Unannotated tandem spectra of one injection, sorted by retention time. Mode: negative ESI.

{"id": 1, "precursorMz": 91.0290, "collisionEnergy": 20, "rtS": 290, "ms2": [[91.0290,100],[50.0024,51],[74.9896,37],[59.9661,5],[64.0181,4],[65.0133,2],[64.0053,2]]}

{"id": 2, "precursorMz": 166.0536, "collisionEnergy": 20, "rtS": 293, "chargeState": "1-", "ms2": [[166.0536,100],[79.9562,32],[80.9641,3]]}

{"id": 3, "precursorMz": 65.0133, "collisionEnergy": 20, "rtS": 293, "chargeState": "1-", "ms2": [[65.0133,100],[57.0546,1],[51.9463,1],[50.0220,1],[56.0002,1]]}

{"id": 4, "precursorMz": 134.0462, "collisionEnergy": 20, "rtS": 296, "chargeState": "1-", "ms2": [[134.0462,100],[107.0352,25],[92.0242,6],[65.0134,2],[92.0130,1],[96.9490,1],[127.1488,1],[106.0397,1],[68.0242,1],[52.9077,1],[54.0189,1]]}

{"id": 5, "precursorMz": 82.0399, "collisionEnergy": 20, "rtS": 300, "ms2": [[82.0399,100],[66.0085,14],[65.9973,9],[64.0178,4],[59.0878,3]]}

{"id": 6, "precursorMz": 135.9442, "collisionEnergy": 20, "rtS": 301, "ms2": [[109.9410,100],[135.9442,47]]}

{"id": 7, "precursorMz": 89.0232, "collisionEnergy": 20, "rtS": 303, "ms2": [[89.0233,100],[71.0127,5],[87.0077,4],[62.0023,1],[59.9772,1]]}

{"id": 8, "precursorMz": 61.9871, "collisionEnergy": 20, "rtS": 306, "ms2": [[61.9872,100],[61.9952,17],[61.9616,1]]}

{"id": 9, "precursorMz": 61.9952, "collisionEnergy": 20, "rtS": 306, "ms2": [[61.9872,100],[61.9951,17]]}

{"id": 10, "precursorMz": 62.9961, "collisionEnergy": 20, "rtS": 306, "ms2": [[62.9962,100]]}

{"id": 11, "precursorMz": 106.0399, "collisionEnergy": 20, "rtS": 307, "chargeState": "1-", "ms2": [[106.0400,100],[65.0133,17],[64.0181,14],[79.0290,1]]}

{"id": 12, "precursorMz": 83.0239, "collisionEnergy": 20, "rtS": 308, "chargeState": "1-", "ms2": [[83.0239,100],[68.0005,1],[65.0133,1],[53.9426,1]]}

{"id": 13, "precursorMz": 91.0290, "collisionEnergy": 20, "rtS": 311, "ms2": [[91.0291,100],[50.0024,43],[74.9896,42],[64.0181,7],[59.9661,4],[75.9612,3],[65.0132,2],[52.0338,1]]}

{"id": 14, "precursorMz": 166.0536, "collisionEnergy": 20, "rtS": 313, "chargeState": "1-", "ms2": [[166.0536,100],[79.9562,31],[80.9640,3]]}

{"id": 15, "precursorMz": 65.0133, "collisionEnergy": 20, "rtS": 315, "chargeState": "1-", "ms2": [[65.0133,100],[64.0055,5]]}

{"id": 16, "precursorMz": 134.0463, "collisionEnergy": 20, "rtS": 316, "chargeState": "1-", "ms2": [[134.0462,100],[107.0352,23],[92.0243,6],[65.0133,2]]}

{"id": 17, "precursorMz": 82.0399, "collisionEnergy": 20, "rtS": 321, "ms2": [[82.0399,100],[66.0086,17],[65.9973,6],[61.9708,3]]}

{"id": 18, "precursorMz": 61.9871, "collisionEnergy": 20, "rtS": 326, "ms2": [[61.9872,100],[61.9952,18]]}

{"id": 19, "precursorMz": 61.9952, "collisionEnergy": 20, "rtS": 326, "ms2": [[61.9872,100],[61.9952,17]]}

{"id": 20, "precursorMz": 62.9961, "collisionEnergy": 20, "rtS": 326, "ms2": [[62.9962,100],[62.9695,1],[62.0941,1]]}

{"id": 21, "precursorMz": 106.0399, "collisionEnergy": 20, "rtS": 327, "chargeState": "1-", "ms2": [[106.0400,100],[65.0133,16],[64.0181,13],[79.0289,1]]}

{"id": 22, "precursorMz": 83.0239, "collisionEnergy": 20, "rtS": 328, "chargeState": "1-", "ms2": [[83.0239,100],[68.0004,1],[65.0134,1]]}

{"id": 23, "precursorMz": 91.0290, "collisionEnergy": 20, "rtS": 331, "ms2": [[91.0290,100],[50.0024,44],[74.9896,36],[64.0181,6],[59.9661,4],[64.0055,3],[65.0132,2],[75.9610,2],[83.9119,1]]}

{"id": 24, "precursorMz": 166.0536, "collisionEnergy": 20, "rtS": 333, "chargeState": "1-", "ms2": [[166.0536,100],[79.9562,32],[80.9641,3]]}

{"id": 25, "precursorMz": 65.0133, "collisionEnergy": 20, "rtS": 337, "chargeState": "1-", "ms2": [[65.0133,100],[56.9967,1],[53.9075,1]]}

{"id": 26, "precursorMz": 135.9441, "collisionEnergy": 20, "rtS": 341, "ms2": [[109.9410,100],[135.9442,48]]}

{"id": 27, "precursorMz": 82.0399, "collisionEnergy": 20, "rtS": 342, "ms2": [[82.0399,100],[66.0086,21],[65.9976,6]]}

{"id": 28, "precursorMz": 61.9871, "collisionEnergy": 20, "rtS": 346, "ms2": [[61.9872,100],[61.9952,18]]}

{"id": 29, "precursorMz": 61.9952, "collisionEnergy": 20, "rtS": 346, "ms2": [[61.9872,100],[61.9951,17],[61.9620,1]]}

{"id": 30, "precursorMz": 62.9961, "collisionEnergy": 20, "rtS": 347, "ms2": [[62.9962,100],[62.0300,1]]}

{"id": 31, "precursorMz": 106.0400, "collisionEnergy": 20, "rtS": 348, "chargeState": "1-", "ms2": [[106.0400,100],[65.0133,16],[64.0181,14],[79.0291,1]]}

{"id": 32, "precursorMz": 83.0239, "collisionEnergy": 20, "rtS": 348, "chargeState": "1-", "ms2": [[83.0239,100],[68.0004,2],[53.9697,1],[54.9562,1],[66.9390,1],[67.0563,1]]}

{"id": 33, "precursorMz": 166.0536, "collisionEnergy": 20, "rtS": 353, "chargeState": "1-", "ms2": [[166.0536,100],[79.9562,32],[80.9640,4]]}

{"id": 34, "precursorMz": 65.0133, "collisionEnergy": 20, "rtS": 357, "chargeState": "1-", "ms2": [[65.0133,100],[64.0055,5]]}

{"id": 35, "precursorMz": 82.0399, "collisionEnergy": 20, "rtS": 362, "ms2": [[82.0399,100],[66.0085,17],[65.9973,6]]}

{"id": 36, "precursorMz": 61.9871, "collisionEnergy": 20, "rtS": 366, "ms2": [[61.9872,100],[61.9952,16]]}

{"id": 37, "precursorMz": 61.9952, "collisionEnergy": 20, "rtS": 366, "ms2": [[61.9872,100],[61.9952,15]]}

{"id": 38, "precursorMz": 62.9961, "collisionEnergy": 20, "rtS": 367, "ms2": [[62.9962,100],[55.0488,1],[55.0742,1],[51.0610,1]]}

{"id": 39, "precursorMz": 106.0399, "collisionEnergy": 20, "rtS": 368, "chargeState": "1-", "ms2": [[106.0400,100],[65.0133,16],[64.0181,13],[79.0290,1]]}

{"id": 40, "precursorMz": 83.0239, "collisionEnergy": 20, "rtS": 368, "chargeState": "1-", "ms2": [[83.0239,100],[68.0004,2],[65.0132,2],[65.9974,1],[79.0099,1],[78.9968,1]]}

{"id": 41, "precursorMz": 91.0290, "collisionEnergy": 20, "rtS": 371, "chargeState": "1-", "ms2": [[91.0290,100],[50.0024,43],[74.9896,41],[59.0127,11],[64.0181,6],[59.9661,5],[64.0056,3],[65.0132,3],[82.1028,2]]}

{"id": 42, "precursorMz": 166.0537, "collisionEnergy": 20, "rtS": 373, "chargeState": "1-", "ms2": [[166.0536,100],[79.9562,31],[80.9640,3]]}

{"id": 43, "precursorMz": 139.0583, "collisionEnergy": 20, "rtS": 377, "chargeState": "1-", "ms2": [[92.0495,100],[93.0557,97],[76.9787,40],[135.0352,31]]}

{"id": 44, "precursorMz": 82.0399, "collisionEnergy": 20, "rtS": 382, "ms2": [[82.0399,100],[66.0086,12],[65.9973,7],[64.0181,6],[65.9395,3]]}

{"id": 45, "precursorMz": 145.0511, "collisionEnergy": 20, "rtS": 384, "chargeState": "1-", "ms2": [[118.0401,100],[145.0512,50],[94.9799,18],[123.7121,17],[76.6500,16],[123.5691,16],[84.1541,15],[100.5253,15],[118.5447,14],[74.2743,14],[51.3112,13],[61.4113,13],[108.4691,13]]}

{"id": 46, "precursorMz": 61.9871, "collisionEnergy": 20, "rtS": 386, "ms2": [[61.9872,100],[61.9952,18]]}

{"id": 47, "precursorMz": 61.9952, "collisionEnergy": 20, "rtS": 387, "ms2": [[61.9872,100],[61.9952,18]]}

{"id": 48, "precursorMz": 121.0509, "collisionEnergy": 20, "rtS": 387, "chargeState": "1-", "ms2": [[121.0510,100],[93.0336,23],[94.0399,21],[109.8440,12],[51.9252,11]]}

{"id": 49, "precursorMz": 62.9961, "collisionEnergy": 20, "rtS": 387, "ms2": [[62.9962,100]]}

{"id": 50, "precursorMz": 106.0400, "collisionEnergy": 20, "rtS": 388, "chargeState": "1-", "ms2": [[106.0400,100],[65.0133,17],[64.0181,14],[79.0289,1]]}

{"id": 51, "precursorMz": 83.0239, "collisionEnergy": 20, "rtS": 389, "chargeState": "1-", "ms2": [[83.0239,100],[68.0005,2],[65.0132,2],[56.0004,1],[63.0784,1]]}

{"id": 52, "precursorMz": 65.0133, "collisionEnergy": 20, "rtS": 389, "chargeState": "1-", "ms2": [[65.0133,100],[64.0055,6]]}

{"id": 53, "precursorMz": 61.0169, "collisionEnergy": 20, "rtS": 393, "ms2": [[60.9919,100],[60.9669,1]]}

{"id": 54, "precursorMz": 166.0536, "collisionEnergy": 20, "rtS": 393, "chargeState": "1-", "ms2": [[166.0536,100],[79.9562,28],[80.9641,3]]}

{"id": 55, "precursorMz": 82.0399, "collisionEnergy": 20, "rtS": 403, "ms2": [[82.0399,100],[66.0086,13],[65.9973,7],[71.0683,4]]}

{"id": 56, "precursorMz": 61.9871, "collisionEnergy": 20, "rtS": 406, "ms2": [[61.9872,100],[61.9952,19]]}

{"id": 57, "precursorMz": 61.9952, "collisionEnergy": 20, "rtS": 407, "ms2": [[61.9872,100],[61.9952,19]]}

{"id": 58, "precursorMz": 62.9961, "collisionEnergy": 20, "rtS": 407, "ms2": [[62.9961,100],[60.9918,1]]}

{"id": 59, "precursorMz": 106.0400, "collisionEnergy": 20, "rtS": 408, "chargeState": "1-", "ms2": [[106.0400,100],[65.0133,18],[64.0181,13],[79.0289,1]]}

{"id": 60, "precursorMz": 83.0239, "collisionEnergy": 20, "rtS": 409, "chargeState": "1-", "ms2": [[83.0239,100],[68.0005,2],[51.9141,1],[62.9774,1]]}

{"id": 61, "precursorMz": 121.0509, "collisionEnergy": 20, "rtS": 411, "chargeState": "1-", "ms2": [[121.0509,100],[94.0399,22],[93.0335,10],[91.9442,5],[94.1069,5]]}

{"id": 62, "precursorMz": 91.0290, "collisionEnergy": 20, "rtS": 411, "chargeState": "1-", "ms2": [[91.0290,100],[50.0024,34],[74.9896,26],[64.0180,5],[59.9660,2],[65.0134,2],[75.9611,1],[57.0067,1],[84.9504,1]]}

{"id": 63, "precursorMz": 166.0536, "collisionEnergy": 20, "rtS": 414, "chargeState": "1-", "ms2": [[166.0536,100],[79.9562,28],[80.9640,3]]}

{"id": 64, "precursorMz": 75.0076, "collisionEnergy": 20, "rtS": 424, "ms2": [[75.0076,100],[72.9919,7],[59.9661,6],[67.4143,2],[57.9692,2],[66.9912,2],[55.7394,2]]}

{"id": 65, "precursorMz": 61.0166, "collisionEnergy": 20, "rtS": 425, "ms2": [[60.9919,100],[60.9669,1],[61.0177,1]]}

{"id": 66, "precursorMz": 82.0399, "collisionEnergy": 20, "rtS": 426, "ms2": [[82.0399,100],[66.0085,11],[65.9973,7],[64.0179,6],[73.0528,4]]}

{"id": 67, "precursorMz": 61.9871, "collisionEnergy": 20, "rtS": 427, "ms2": [[61.9872,100],[61.9952,21],[61.9615,1]]}

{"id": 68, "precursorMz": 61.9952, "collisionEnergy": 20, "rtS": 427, "ms2": [[61.9872,100],[61.9952,20],[61.9615,1]]}

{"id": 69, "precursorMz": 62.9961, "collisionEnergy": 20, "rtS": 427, "ms2": [[62.9961,100],[60.9920,1]]}

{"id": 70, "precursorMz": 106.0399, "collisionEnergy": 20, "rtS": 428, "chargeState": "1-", "ms2": [[106.0400,100],[65.0133,17],[64.0181,14],[79.0290,1]]}

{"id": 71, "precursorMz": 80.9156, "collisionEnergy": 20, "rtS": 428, "ms2": [[80.9157,100],[65.0133,1]]}

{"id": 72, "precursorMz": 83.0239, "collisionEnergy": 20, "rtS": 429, "ms2": [[83.0239,100],[68.0005,3],[65.0133,2],[54.9151,1],[55.0650,1],[61.9229,1]]}

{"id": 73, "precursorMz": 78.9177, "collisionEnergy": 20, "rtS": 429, "ms2": [[78.9177,100],[64.0055,1]]}

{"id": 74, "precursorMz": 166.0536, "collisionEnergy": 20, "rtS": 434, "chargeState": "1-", "ms2": [[166.0536,100],[79.9562,32],[80.9640,3]]}

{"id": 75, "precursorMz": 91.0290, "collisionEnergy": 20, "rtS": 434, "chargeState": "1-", "ms2": [[91.0290,100],[74.9896,48],[50.0024,43],[64.0181,7],[59.9661,5],[64.0056,2],[59.0126,2],[59.9389,2],[59.0334,2],[85.9093,2]]}

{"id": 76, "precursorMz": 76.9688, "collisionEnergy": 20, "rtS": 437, "ms2": [[76.9689,100],[59.9661,3],[59.9841,3]]}

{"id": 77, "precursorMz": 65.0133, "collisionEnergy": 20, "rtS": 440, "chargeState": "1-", "ms2": [[65.0133,100],[64.0054,5]]}

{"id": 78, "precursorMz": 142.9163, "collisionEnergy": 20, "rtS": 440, "ms2": [[101.9870,100],[61.9409,89],[58.6298,87],[81.6574,81],[57.1445,80]]}

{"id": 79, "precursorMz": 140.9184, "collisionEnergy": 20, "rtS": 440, "ms2": [[74.9925,100],[63.0554,87],[76.0061,82],[76.0550,80]]}

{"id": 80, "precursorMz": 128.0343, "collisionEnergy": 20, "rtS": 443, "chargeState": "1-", "ms2": [[128.0343,100],[82.0287,3],[75.6651,1],[52.3624,1],[60.4342,1],[73.5150,1],[70.4513,1],[66.1137,1],[64.0927,1]]}

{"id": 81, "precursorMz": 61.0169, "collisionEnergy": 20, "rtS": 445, "ms2": [[60.9919,100]]}

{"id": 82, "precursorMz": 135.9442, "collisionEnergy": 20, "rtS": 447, "ms2": [[109.9410,100],[135.9442,46]]}

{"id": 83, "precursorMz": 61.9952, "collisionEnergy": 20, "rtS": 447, "ms2": [[61.9872,100],[61.9952,31]]}

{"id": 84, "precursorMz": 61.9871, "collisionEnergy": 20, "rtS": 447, "ms2": [[61.9872,100],[61.9952,30]]}

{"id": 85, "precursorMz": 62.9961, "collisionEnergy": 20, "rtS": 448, "ms2": [[62.9962,100]]}

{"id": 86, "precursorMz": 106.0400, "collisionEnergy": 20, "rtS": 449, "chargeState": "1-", "ms2": [[106.0400,100],[65.0133,17],[64.0181,14],[79.0292,1]]}

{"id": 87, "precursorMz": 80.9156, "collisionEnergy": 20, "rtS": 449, "ms2": [[80.9157,100]]}

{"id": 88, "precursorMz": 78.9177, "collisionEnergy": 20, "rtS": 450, "ms2": [[78.9177,100]]}

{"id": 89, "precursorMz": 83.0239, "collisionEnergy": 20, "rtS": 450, "ms2": [[83.0239,100],[59.8308,2],[59.8408,2],[53.4402,1],[67.3959,1],[53.6233,1],[70.1922,1]]}

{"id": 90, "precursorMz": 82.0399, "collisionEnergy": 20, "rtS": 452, "ms2": [[82.0399,100],[66.0086,12],[64.0180,7],[57.8948,6],[73.9248,5]]}

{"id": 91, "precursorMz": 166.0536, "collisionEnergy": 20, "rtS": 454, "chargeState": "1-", "ms2": [[166.0536,100],[79.9562,30],[80.9640,3]]}

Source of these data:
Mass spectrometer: Q Exactive
Study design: Stable-isotope probing of natural North Pacific marine microbial communities to track degradation of homarine. Seawater was spiked with 2H3-homarine or left unamended and particulate metabolites were sampled at 2, 24 and 48 hours at two stations.
Method: data-dependent acquisition, negative mode, collision energy 20
Run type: pooled QC
This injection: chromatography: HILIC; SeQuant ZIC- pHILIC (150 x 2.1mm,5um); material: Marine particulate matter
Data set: Homarine catabolism: Isotope-tracing metabolomics experiments for cruise TN397
Accession: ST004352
